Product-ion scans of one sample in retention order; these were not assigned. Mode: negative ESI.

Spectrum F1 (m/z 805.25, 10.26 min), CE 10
(282.24 23) (317.10 21) (404.96 18) (416.96 16) (418.98 21) (442.93 25) (443.92 17) (473.09 31) (487.02 17) (492.99 19) (500.87 22) (509.91 20) (512.94 19) (518.96 17) (520.96 18) (534.90 23) (540.94 33) (558.90 19) (560.87 24) (579.07 17) (600.90 34) (638.85 20) (644.87 23) (705.05 34) (724.81 24) (744.87 39) (745.40 70) (804.86 100)

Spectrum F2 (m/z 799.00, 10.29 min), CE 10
(407.01 26) (420.93 22) (445.05 24) (446.91 41) (474.98 22) (478.98 31) (482.92 36) (494.90 22) (513.06 27) (516.85 27) (522.89 23) (534.95 38) (554.92 31) (572.96 61) (592.92 22) (594.87 31) (614.90 62) (630.95 30) (634.89 22) (650.87 29) (678.87 32) (698.89 41) (734.91 22) (738.84 22) (758.85 35) (760.89 22) (778.91 51) (798.89 100)

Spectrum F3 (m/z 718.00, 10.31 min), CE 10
(306.92 16) (340.99 15) (345.95 17) (380.96 17) (385.97 14) (400.98 13) (402.00 15) (402.88 20) (406.00 17) (473.93 21) (481.89 24) (493.91 14) (507.90 14) (511.90 22) (513.92 17) (533.88 19) (553.92 23) (557.95 16) (569.87 17) (577.88 14) (597.89 20) (617.92 16) (633.89 15) (637.90 40) (657.95 43) (677.90 27) (697.98 49) (717.89 100)

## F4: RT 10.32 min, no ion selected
(301.57 20) (314.36 23) (319.00 9) (322.33 32) (339.82 20) (352.00 9) (358.96 84) (362.75 18) (394.20 43) (403.00 57) (412.40 14) (419.31 11) (421.88 32) (427.50 14) (438.00 36) (450.80 18) (478.00 41) (495.50 39) (512.68 27) (531.00 100) (676.71 7) (702.50 41) (709.12 41) (718.80 18) (748.18 34) (779.18 30)

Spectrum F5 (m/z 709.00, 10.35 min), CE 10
(255.25 26) (347.03 19) (404.96 26) (406.99 37) (440.89 22) (444.97 41) (454.98 29) (456.91 20) (461.03 29) (464.90 27) (476.97 18) (478.83 37) (484.90 31) (486.89 25) (504.94 33) (524.89 30) (528.85 19) (538.96 18) (540.92 24) (564.88 37) (584.92 22) (588.89 47) (608.86 27) (628.92 42) (648.85 27) (669.00 40) (688.86 58) (708.87 100)

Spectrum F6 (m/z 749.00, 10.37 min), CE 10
(298.99 27) (361.99 23) (381.28 38) (384.91 22) (387.01 22) (392.89 40) (409.10 20) (414.95 23) (430.95 21) (478.89 25) (480.88 25) (484.96 21) (490.98 22) (496.98 31) (498.92 20) (544.85 44) (548.88 25) (562.95 20) (564.98 32) (584.83 21) (608.94 26) (628.86 25) (662.80 36) (668.84 36) (688.88 46) (708.87 48) (728.89 46) (748.90 100)

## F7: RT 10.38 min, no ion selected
(302.80 4) (322.75 9) (342.60 20) (358.78 100) (379.50 18) (387.20 29) (419.00 47) (446.75 18) (455.00 10) (460.17 11) (505.00 13) (588.00 10) (731.00 10) (737.64 6) (779.00 16) (985.75 9)

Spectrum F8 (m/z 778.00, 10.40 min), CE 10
(255.23 43) (299.20 72) (316.96 31) (347.95 34) (368.04 46) (385.09 46) (389.90 27) (397.99 30) (438.95 70) (453.94 23) (480.20 27) (509.92 27) (513.96 69) (517.92 25) (522.09 31) (553.88 24) (597.92 37) (610.01 34) (614.00 43) (617.85 39) (639.85 40) (689.95 25) (697.86 54) (717.81 65) (718.42 100) (737.97 55) (757.84 45) (777.86 54)

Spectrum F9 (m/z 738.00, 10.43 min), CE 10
(304.93 24) (344.07 18) (351.00 17) (354.99 15) (378.04 17) (380.98 22) (417.95 17) (433.93 17) (443.00 16) (452.07 20) (475.94 19) (492.00 15) (493.89 20) (513.92 31) (515.86 18) (527.96 15) (533.92 18) (537.91 17) (553.94 24) (558.03 22) (573.98 16) (589.99 17) (637.86 16) (658.03 27) (677.90 24) (697.94 21) (717.86 55) (737.88 100)

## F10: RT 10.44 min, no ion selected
(301.00 11) (314.32 19) (319.00 9) (322.60 7) (335.00 19) (339.17 100) (358.65 46) (362.82 12) (385.40 7) (399.15 51) (405.40 22) (418.66 41) (425.08 28) (446.00 11) (512.00 11) (533.73 41) (584.00 5) (589.50 22) (601.75 19) (632.00 15) (636.25 10) (645.33 6) (719.36 6) (778.75 28) (799.29 11) (806.00 5) (858.80 5) (909.50 30)

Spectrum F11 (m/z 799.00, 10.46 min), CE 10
(385.04 40) (417.04 37) (434.95 38) (438.93 38) (466.92 41) (472.97 46) (495.00 38) (506.91 41) (510.90 49) (534.93 37) (545.96 50) (554.93 100) (574.86 56) (578.96 49) (590.88 59) (594.98 59) (610.84 47) (614.88 76) (658.90 42) (675.00 38) (678.84 50) (698.89 56) (700.85 42) (718.83 53) (738.87 73) (758.96 60) (778.82 76) (798.86 97)

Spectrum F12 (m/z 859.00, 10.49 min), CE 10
(303.21 14) (313.10 22) (324.90 24) (357.00 14) (391.25 24) (392.26 26) (399.00 20) (418.90 16) (428.93 20) (437.00 16) (498.85 24) (542.90 42) (548.99 15) (550.84 22) (554.18 36) (574.83 28) (591.05 22) (603.95 28) (630.99 16) (654.96 14) (674.81 46) (698.81 23) (779.02 14) (798.49 20) (798.82 27) (799.46 24) (858.84 34) (859.29 100)

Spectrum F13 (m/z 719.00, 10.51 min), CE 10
(372.99 17) (402.95 21) (423.05 16) (430.91 16) (432.90 26) (447.00 42) (454.94 24) (457.02 22) (474.94 36) (486.89 19) (492.90 53) (494.94 30) (508.94 26) (510.98 16) (513.02 23) (514.93 29) (538.86 17) (552.91 21) (554.91 28) (574.86 24) (592.86 19) (594.95 19) (598.91 20) (618.89 35) (658.97 18) (678.91 30) (698.89 73) (718.88 100)

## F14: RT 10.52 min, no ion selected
(302.47 33) (314.88 7) (320.00 5) (358.91 100) (375.40 7) (382.33 6) (389.55 23) (400.50 12) (419.68 40) (430.82 12) (442.00 24) (470.00 7) (561.40 7) (648.82 12) (750.29 11) (768.40 15) (804.69 12) (823.64 6)

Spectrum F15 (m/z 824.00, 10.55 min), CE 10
(431.95 35) (435.02 24) (446.96 23) (463.90 23) (467.93 28) (486.01 23) (487.90 22) (527.89 37) (537.92 35) (553.91 23) (555.90 39) (559.93 48) (579.94 29) (599.89 33) (611.98 39) (620.02 40) (637.93 28) (639.88 32) (643.87 27) (679.88 35) (703.88 39) (723.86 70) (743.82 28) (763.97 33) (779.90 40) (783.89 37) (803.87 39) (823.88 100)

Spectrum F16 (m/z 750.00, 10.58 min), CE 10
(303.20 15) (309.03 21) (321.06 15) (335.01 19) (392.97 19) (408.94 17) (432.94 16) (461.86 25) (464.35 17) (477.90 16) (480.00 17) (525.88 30) (529.90 17) (550.14 41) (565.93 19) (567.91 19) (583.91 18) (585.94 29) (605.87 21) (609.89 46) (649.93 26) (669.81 39) (689.87 27) (709.92 30) (711.85 16) (729.90 43) (749.85 100) (750.20 20)

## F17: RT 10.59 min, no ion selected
(314.76 8) (338.40 27) (354.36 6) (358.93 12) (362.60 7) (367.57 27) (388.60 7) (399.20 5) (417.93 28) (427.60 7) (453.71 7) (531.86 36) (585.50 7) (675.80 5) (745.71 7) (778.80 100) (792.40 7) (806.22 8) (849.25 18)

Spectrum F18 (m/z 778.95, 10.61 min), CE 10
(255.21 37) (343.05 21) (384.91 30) (402.94 25) (443.00 21) (488.90 33) (508.88 24) (512.91 32) (522.89 22) (534.89 33) (547.03 21) (552.91 22) (554.90 28) (574.92 35) (612.92 28) (614.86 39) (634.91 22) (636.98 21) (654.92 34) (658.96 33) (678.97 32) (698.85 25) (700.85 21) (718.90 28) (719.39 24) (738.91 37) (758.84 35) (778.89 100)

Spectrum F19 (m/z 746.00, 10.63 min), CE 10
(331.04 25) (387.97 31) (417.88 16) (422.00 26) (448.90 27) (452.02 35) (453.94 20) (456.96 48) (457.91 22) (460.73 18) (466.00 26) (468.80 26) (497.82 32) (517.89 34) (522.03 20) (522.99 21) (541.91 30) (559.84 18) (585.84 31) (599.93 24) (604.85 22) (635.66 24) (645.93 51) (665.96 38) (686.07 22) (705.82 31) (725.91 65) (745.87 100)

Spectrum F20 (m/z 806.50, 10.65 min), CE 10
(255.22 41) (283.25 13) (327.20 13) (356.91 18) (370.84 11) (381.14 13) (391.17 96) (409.16 100) (440.95 13) (442.88 13) (446.90 12) (463.02 26) (466.95 13) (493.85 15) (518.92 16) (554.96 25) (558.00 15) (558.91 14) (564.95 11) (646.90 32) (658.86 16) (682.95 18) (706.90 11) (719.33 35) (726.84 18) (746.41 45) (746.88 16) (766.80 13)

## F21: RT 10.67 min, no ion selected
(302.60 21) (314.25 14) (319.00 27) (323.00 14) (338.93 50) (342.90 100) (358.89 71) (378.85 16) (383.21 32) (399.91 14) (404.40 62) (418.67 14) (423.33 14) (434.31 46) (477.14 21) (491.40 11) (617.00 16) (698.25 14) (718.92 55) (778.57 46) (805.69 18)

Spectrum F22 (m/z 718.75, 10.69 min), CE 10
(314.92 18) (341.02 33) (380.99 29) (408.97 21) (419.09 23) (424.93 27) (428.85 22) (438.97 25) (445.86 18) (449.10 40) (454.98 36) (468.94 20) (474.90 21) (494.92 21) (510.95 23) (514.95 27) (532.95 22) (535.03 23) (554.91 27) (558.88 22) (578.90 40) (594.79 20) (616.92 31) (638.95 26) (658.93 54) (678.88 88) (698.92 53) (718.93 100)

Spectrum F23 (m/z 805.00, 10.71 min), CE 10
(281.22 41) (321.06 36) (347.06 70) (372.96 47) (380.93 42) (409.08 58) (439.00 51) (444.90 41) (466.88 53) (486.94 70) (488.86 44) (492.92 41) (494.94 55) (513.00 47) (536.86 36) (540.97 38) (554.96 52) (560.91 63) (570.89 58) (580.92 71) (610.99 42) (636.90 38) (640.85 56) (684.84 36) (724.97 86) (740.93 37) (764.83 45) (804.90 100)

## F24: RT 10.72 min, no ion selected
(300.89 6) (321.12 16) (332.57 8) (339.33 6) (358.27 100) (381.25 37) (398.74 13) (411.00 7) (418.85 4) (428.60 5) (435.67 11) (451.80 26) (488.00 31) (556.88 16) (719.91 46) (759.36 16) (768.67 21) (779.12 11)

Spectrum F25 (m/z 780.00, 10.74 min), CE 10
(328.95 36) (336.10 36) (350.90 33) (356.98 33) (382.99 62) (394.96 35) (396.81 36) (403.00 32) (406.13 53) (411.12 36) (421.94 38) (422.90 33) (442.92 48) (476.05 42) (514.03 35) (524.10 45) (544.00 47) (568.80 36) (575.94 62) (595.90 45) (613.99 44) (635.86 39) (700.00 45) (719.86 94) (739.87 44) (759.90 65) (779.85 100) (780.07 41)

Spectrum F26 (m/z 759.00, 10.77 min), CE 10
(388.90 40) (426.90 34) (430.97 49) (448.87 24) (456.98 24) (462.99 43) (494.97 53) (508.92 32) (512.87 43) (514.98 52) (530.97 29) (532.91 42) (554.90 35) (558.89 29) (572.90 58) (574.87 30) (589.10 26) (594.86 31) (613.05 46) (618.85 55) (634.90 34) (658.84 55) (678.90 100) (698.86 37) (718.92 36) (738.85 30) (739.05 33) (758.88 98)

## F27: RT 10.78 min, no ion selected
(314.88 6) (319.00 18) (323.00 16) (338.64 5) (358.89 100) (379.75 8) (385.00 18) (390.82 10) (400.29 69) (432.00 4) (438.36 5) (446.84 37) (466.00 12) (478.80 20) (501.00 9) (523.40 6) (592.86 26) (626.12 19) (724.50 21) (747.60 18) (777.75 31) (806.71 6)

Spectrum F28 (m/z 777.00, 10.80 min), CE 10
(351.05 17) (422.00 17) (422.91 13) (432.89 20) (436.81 13) (458.93 17) (462.95 36) (486.89 13) (504.91 15) (506.90 27) (510.93 26) (512.89 43) (532.87 22) (552.90 17) (558.94 15) (571.00 17) (572.88 25) (592.94 32) (616.85 14) (636.85 32) (652.93 22) (656.85 30) (676.95 17) (716.84 15) (736.86 37) (756.83 42) (758.89 13) (776.93 100)

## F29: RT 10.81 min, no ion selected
(315.18 46) (324.23 36) (334.88 10) (340.00 26) (354.18 23) (359.07 100) (365.67 23) (379.14 20) (390.00 39) (424.00 5) (426.50 26) (449.10 30) (485.69 23) (532.15 26) (575.88 69) (662.00 25) (700.29 20) (720.10 59) (778.95 48) (835.16 34) (887.25 13)

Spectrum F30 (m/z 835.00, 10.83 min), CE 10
(298.97 36) (317.00 34) (319.01 21) (327.22 31) (337.06 26) (341.06 23) (361.02 21) (382.92 29) (401.01 23) (420.89 24) (462.99 34) (482.97 19) (489.90 20) (525.28 33) (542.84 36) (570.92 41) (580.93 26) (590.91 30) (592.89 21) (610.97 26) (650.92 21) (654.89 21) (670.90 38) (754.88 24) (774.89 73) (794.84 35) (834.82 100) (835.29 50)

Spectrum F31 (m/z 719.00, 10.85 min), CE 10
(310.99 56) (339.06 37) (346.96 22) (380.05 32) (389.02 27) (392.95 23) (434.96 20) (443.92 22) (448.98 23) (454.89 32) (456.95 40) (466.89 23) (468.05 35) (472.99 20) (494.86 26) (498.91 20) (512.90 24) (529.77 23) (534.92 58) (554.87 50) (558.90 29) (638.88 39) (658.86 52) (659.37 47) (678.90 23) (698.93 61) (718.85 100) (719.14 22)

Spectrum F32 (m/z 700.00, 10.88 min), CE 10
(312.34 30) (313.07 16) (322.15 16) (352.21 21) (362.10 20) (375.96 38) (382.95 32) (403.96 18) (406.04 16) (427.95 24) (429.85 16) (447.92 38) (462.85 28) (473.96 21) (476.07 22) (496.05 36) (515.99 29) (526.88 16) (535.86 17) (539.97 18) (551.87 18) (595.84 32) (599.85 28) (619.94 34) (639.90 43) (680.00 21) (699.91 29) (700.30 100)

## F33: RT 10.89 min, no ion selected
(301.64 31) (320.83 53) (342.33 55) (355.22 33) (358.94 47) (363.00 59) (385.42 88) (398.40 12) (408.00 41) (418.45 36) (424.00 28) (493.40 10) (660.64 9) (717.60 14) (723.60 21) (739.00 21) (749.32 100) (778.60 28) (806.40 33) (835.25 14)

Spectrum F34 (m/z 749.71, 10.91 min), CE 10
(227.19 47) (227.46 4) (228.20 39) (253.20 27) (254.20 24) (343.98 11) (452.23 9) (453.18 34) (478.19 11) (479.20 11) (483.99 10) (598.90 5) (621.74 5) (625.99 7) (629.92 5) (651.93 4) (689.33 100) (709.96 6)

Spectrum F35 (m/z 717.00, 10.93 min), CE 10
(339.17 16) (356.90 25) (373.01 11) (406.99 20) (408.97 21) (418.81 10) (425.90 12) (448.86 12) (452.91 16) (465.04 30) (470.94 10) (484.89 16) (487.01 22) (490.91 16) (492.89 35) (508.99 12) (512.94 18) (532.90 22) (550.90 13) (552.93 12) (572.91 13) (593.02 16) (616.85 22) (636.98 24) (656.85 25) (676.87 22) (696.84 20) (716.90 100)

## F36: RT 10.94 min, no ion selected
(318.88 9) (322.00 12) (338.89 21) (342.50 6) (351.00 22) (354.50 10) (358.94 100) (369.40 26) (377.40 22) (386.25 10) (398.14 28) (402.78 16) (425.25 12) (429.13 21) (441.00 49) (661.40 9) (689.85 34) (719.00 26) (749.10 60) (777.95 54) (806.88 29)

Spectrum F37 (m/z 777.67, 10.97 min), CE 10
(253.30 34) (255.28 49) (331.09 29) (362.90 37) (405.89 34) (426.97 26) (452.35 32) (470.00 32) (485.10 42) (485.90 42) (506.05 32) (533.96 49) (549.91 89) (553.86 69) (569.95 31) (574.00 28) (593.86 37) (611.97 49) (637.97 29) (649.40 28) (697.84 57) (717.39 100) (717.98 34) (718.40 28) (737.85 31) (757.85 86) (777.48 62) (777.82 98)

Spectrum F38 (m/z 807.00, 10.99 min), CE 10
(153.10 34) (350.96 40) (391.10 32) (409.12 44) (428.95 40) (464.02 40) (474.99 69) (478.99 45) (502.89 65) (506.90 44) (522.93 66) (536.91 52) (540.94 34) (542.90 59) (544.97 40) (558.91 40) (562.88 85) (582.84 44) (622.85 60) (626.92 49) (640.88 46) (642.94 36) (646.86 34) (662.86 31) (706.91 62) (746.43 40) (786.85 89) (806.90 100)

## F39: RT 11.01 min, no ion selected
(313.13 32) (319.73 29) (324.76 11) (340.17 61) (351.46 55) (358.97 34) (362.50 26) (379.29 5) (383.29 5) (388.00 27) (403.71 16) (418.50 34) (422.60 10) (443.00 34) (446.50 5) (458.88 23) (467.25 26) (480.00 19) (583.40 10) (681.00 15) (694.29 10) (739.60 10) (748.68 100) (776.33 13) (779.88 10) (805.25 26) (851.20 6) (854.80 6)

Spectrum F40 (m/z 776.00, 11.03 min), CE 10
(253.21 69) (254.22 63) (255.25 20) (312.99 35) (326.05 16) (375.14 20) (404.95 16) (418.87 32) (451.95 20) (461.85 24) (478.23 19) (479.23 27) (495.09 24) (498.96 20) (511.85 31) (522.86 17) (551.85 20) (571.98 44) (591.89 36) (595.86 21) (607.75 28) (631.91 44) (655.91 29) (715.46 37) (715.96 44) (716.38 100) (738.01 20) (775.87 76)

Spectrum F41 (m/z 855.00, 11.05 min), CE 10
(317.03 38) (318.95 35) (338.99 27) (356.95 32) (365.00 38) (368.94 27) (378.90 31) (468.93 35) (566.92 38) (570.86 35) (580.84 35) (582.85 53) (590.88 29) (592.91 31) (621.05 35) (624.78 28) (630.94 75) (646.85 48) (650.91 47) (688.99 32) (690.85 27) (694.86 33) (714.89 53) (734.88 39) (754.79 58) (795.49 46) (834.81 35) (854.85 100)

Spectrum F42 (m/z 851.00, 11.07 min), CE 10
(303.24 100) (329.01 51) (331.23 33) (360.95 31) (391.02 43) (410.86 39) (413.00 32) (419.01 33) (440.95 40) (490.85 38) (516.95 30) (522.90 43) (526.87 34) (548.92 36) (550.97 34) (562.95 42) (566.90 39) (582.88 81) (586.86 42) (604.82 38) (626.90 60) (666.97 34) (690.87 31) (750.83 46) (770.82 43) (810.85 32) (830.88 54) (850.98 60)

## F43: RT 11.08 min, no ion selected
(302.00 8) (340.50 60) (348.11 13) (359.16 42) (370.00 15) (382.86 33) (398.00 17) (400.50 46) (405.07 42) (422.00 15) (430.36 10) (495.00 35) (525.00 35) (532.21 52) (552.71 6) (580.75 15) (659.43 19) (672.82 19) (716.21 40) (723.22 13) (737.25 29) (748.96 100) (777.40 35) (783.50 8) (807.90 31) (811.50 6) (852.50 12) (866.64 10)

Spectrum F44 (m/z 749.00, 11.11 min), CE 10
(227.16 34) (305.03 25) (356.98 27) (406.92 40) (416.92 34) (440.90 26) (460.92 25) (480.90 49) (484.95 36) (486.90 33) (492.89 71) (500.90 44) (504.93 52) (522.90 55) (524.90 35) (536.95 29) (540.94 42) (542.90 33) (544.87 35) (564.90 35) (588.86 26) (628.95 45) (668.86 28) (688.91 44) (689.34 47) (708.92 45) (728.86 72) (748.88 100)

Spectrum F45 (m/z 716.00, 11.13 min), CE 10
(303.95 28) (312.33 28) (370.99 17) (378.99 17) (400.92 21) (405.90 21) (438.90 17) (443.95 18) (451.95 25) (456.95 17) (496.10 23) (509.91 38) (511.88 33) (513.92 18) (535.92 20) (541.90 21) (544.91 22) (548.06 34) (551.93 22) (559.83 18) (575.98 41) (595.94 25) (608.03 21) (635.85 18) (655.85 32) (675.93 51) (695.88 18) (715.88 100)

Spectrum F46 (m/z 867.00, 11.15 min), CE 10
(323.03 28) (366.99 28) (377.01 32) (386.96 32) (476.99 42) (508.97 65) (514.97 33) (526.92 43) (538.95 36) (552.95 35) (554.84 32) (598.86 37) (602.87 33) (620.84 32) (622.93 35) (642.92 92) (658.88 36) (660.87 31) (662.92 40) (702.88 37) (720.85 29) (742.82 30) (746.79 35) (766.83 32) (806.87 35) (808.87 32) (846.88 38) (866.84 100)

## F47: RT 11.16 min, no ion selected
(303.00 49) (314.93 63) (322.50 11) (340.40 20) (359.02 100) (382.15 35) (390.43 11) (400.00 20) (405.18 17) (420.43 11) (446.50 17) (462.00 4) (470.00 13) (512.68 12) (653.85 5) (658.00 4) (689.00 16) (732.17 11) (748.14 32) (760.74 66) (779.00 39)

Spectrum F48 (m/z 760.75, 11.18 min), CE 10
(227.25 20) (253.24 55) (255.16 30) (300.95 16) (322.99 18) (337.02 16) (338.94 22) (379.08 24) (385.00 19) (391.04 28) (409.07 30) (417.00 17) (426.89 29) (454.85 21) (474.94 17) (486.94 24) (516.85 26) (522.22 23) (574.81 18) (576.94 26) (640.94 33) (660.90 28) (680.89 21) (714.36 18) (720.91 30) (740.82 21) (760.36 100) (760.82 40)

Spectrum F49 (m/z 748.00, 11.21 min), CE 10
(227.25 54) (253.34 17) (255.19 27) (333.90 11) (357.10 18) (387.99 15) (414.89 15) (426.86 33) (436.10 18) (441.85 33) (443.92 29) (450.23 18) (452.19 16) (452.79 22) (454.16 18) (454.84 37) (478.34 20) (483.90 15) (487.85 23) (523.94 20) (567.92 15) (584.04 24) (627.88 17) (663.89 12) (688.34 100) (707.86 24) (727.86 35) (747.90 35)

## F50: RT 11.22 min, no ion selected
(302.00 49) (310.80 7) (319.67 23) (341.75 43) (355.18 16) (359.15 54) (375.22 11) (379.33 11) (385.71 33) (398.33 18) (408.00 7) (462.09 84) (469.15 8) (492.85 8) (552.90 57) (560.00 44) (573.18 49) (613.18 16) (675.00 39) (690.75 13) (732.50 18) (749.33 13) (760.58 39) (774.88 59) (779.11 100) (806.00 28) (852.56 21)

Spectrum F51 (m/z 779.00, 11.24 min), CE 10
(307.52 26) (329.03 40) (350.99 31) (403.04 57) (474.89 29) (480.13 68) (491.80 32) (494.95 40) (515.42 28) (516.95 26) (534.95 28) (552.91 28) (554.97 26) (574.98 85) (587.20 28) (593.02 26) (594.93 65) (614.94 40) (634.91 28) (650.91 58) (654.84 48) (678.88 49) (698.91 31) (718.35 32) (718.88 29) (738.92 66) (758.85 35) (778.85 100)

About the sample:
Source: Mus musculus
Instrument: ABI Sciex 5500 QTrap
Preparation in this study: Lens homogenized in PBS, chloroform/methanol extraction with NaCl phase separation, dried organic phase reconstituted in chloroform/methanol; reversed-phase C18 LC, negative mode on ABI Sciex 5500 QTrap (EMS with IDA, precursor scans).
Material: embryonic eye lens
Method: precursor scan 255, negative mode, C18
Time: embryonic day 18.5
Genotype: wild type
Sample: chromatography: Reversed phase; Thermo Accucore C18 (100 x 4.6mm, 2um)
Project: Deficiency in glutathione peroxidase 4 (GPX4) results in abnormal lens development and newborn cataract
